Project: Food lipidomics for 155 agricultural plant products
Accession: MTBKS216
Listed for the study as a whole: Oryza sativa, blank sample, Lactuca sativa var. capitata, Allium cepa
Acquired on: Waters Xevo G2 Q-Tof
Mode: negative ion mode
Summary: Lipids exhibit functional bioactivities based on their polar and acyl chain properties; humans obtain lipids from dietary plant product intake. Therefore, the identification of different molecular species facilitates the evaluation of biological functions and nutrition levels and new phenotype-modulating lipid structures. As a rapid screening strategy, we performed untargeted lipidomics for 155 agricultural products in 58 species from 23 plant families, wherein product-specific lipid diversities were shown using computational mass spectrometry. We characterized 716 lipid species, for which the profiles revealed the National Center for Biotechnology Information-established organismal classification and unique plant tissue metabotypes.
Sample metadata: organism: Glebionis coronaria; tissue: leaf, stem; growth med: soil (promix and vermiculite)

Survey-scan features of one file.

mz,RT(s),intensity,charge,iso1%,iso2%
144.883,638,2.6e2,-,-,-
670.463,638,2.6e2,-,-,-
139.007,638,1.5e2,-,-,-
137.033,638,2.1e2,-,-,-
791.419,639,1.6e2,-,-,-
110.039,639,1.8e2,-,-,-
182.838,639,1.7e2,-,-,-
158.975,639,5.8e2,-,-,-
164.891,639,4.2e2,-,-,-
672.470,640,4.2e2,-,-,-
112.998,640,2.5e2,-,-,-
157.927,640,2.4e2,-,-,-
320.717,640,2.2e2,-,-,-
169.878,640,1.5e2,-,-,-
122.035,640,1.4e2,-,-,-
136.050,640,2.0e2,-,-,-
124.050,641,4.3e2,-,-,-
106.039,641,2.0e2,-,-,-
669.455,641,4.4e2,-,-,-
123.057,641,2.0e2,-,-,-
672.463,641,3.7e2,-,-,-
753.413,641,1.6e2,-,-,-
694.456,642,3.4e2,-,-,-
673.478,642,3.5e2,-,-,-
146.965,642,2.3e2,-,-,-
144.882,642,3.5e2,-,-,-
769.416,643,1.8e2,-,-,-
123.020,643,1.4e2,-,-,-
158.979,643,3.0e2,-,-,-
138.023,643,2.2e2,-,-,-
110.036,643,2.0e2,-,-,-
195.808,644,1.5e2,-,-,-
324.716,644,1.5e2,-,-,-
673.473,644,2.6e2,-,-,-
693.441,644,6.0e2,-,-,-
182.838,644,2.4e2,-,-,-
158.974,645,3.9e2,-,-,-
187.939,645,2.1e2,-,-,-
758.468,645,2.2e2,-,-,-
793.419,646,2.0e2,-,-,-
696.473,646,4.8e2,-,-,-
182.833,646,4.4e2,-,-,-
197.806,646,3.7e2,-,-,-
134.030,646,2.3e2,-,-,-
148.051,646,1.9e2,-,-,-
124.051,647,2.9e2,-,-,-
769.440,647,1.4e2,-,-,-
157.928,647,1.8e2,-,-,-
937.541,648,3.2e2,-,-,-
137.026,648,1.9e2,-,-,-
320.716,648,2.5e2,-,-,-
117.020,648,1.8e2,-,-,-
146.964,648,2.3e2,-,-,-
758.457,649,2.6e2,-,-,-
673.478,649,2.2e2,-,-,-
734.453,649,2.2e2,-,-,-
142.886,649,2.0e2,-,-,-
320.711,650,2.7e2,-,-,-
137.009,650,1.8e2,-,-,-
107.026,651,1.8e2,-,-,-
226.894,651,1.6e2,-,-,-
699.496,652,1.9e2,-,-,-
755.436,652,1.5e2,-,-,-
124.053,652,1.5e2,-,-,-
320.715,652,3.8e2,-,-,-
142.883,652,3.1e2,-,-,-
137.016,652,3.5e2,-,-,-
670.459,652,2.2e2,-,-,-
696.467,653,4.2e2,-,-,-
180.838,653,6.1e2,-,-,-
106.042,653,2.6e2,-,-,-
144.878,653,4.1e2,-,-,-
938.539,653,3.5e2,-,-,-
758.454,653,2.7e2,-,-,-
197.808,653,2.2e2,-,-,-
187.943,653,2.1e2,-,-,-
286.757,653,1.6e2,-,-,-
697.476,653,4.3e2,-,-,-
697.486,654,3.8e2,-,-,-
937.532,654,3.2e2,-,-,-
150.067,654,1.4e2,-,-,-
112.998,655,1.8e2,-,-,-
669.447,656,4.6e2,-,-,-
157.933,656,2.2e2,-,-,-
826.555,656,1.4e2,-,-,-
142.882,656,2.7e2,-,-,-
139.007,656,2.7e2,-,-,-
673.488,656,1.7e2,-,-,-
146.882,656,3.0e2,-,-,-
144.881,657,3.4e2,-,-,-
146.966,657,3.3e2,-,-,-
756.432,657,1.4e2,-,-,-
106.044,657,2.3e2,-,-,-
137.007,657,2.2e2,-,-,-
142.887,658,1.6e2,-,-,-
142.880,658,2.7e2,-,-,-
182.835,658,2.2e2,-,-,-
187.942,658,1.8e2,-,-,-
181.941,659,2.4e2,-,-,-
134.035,659,2.5e2,-,-,-
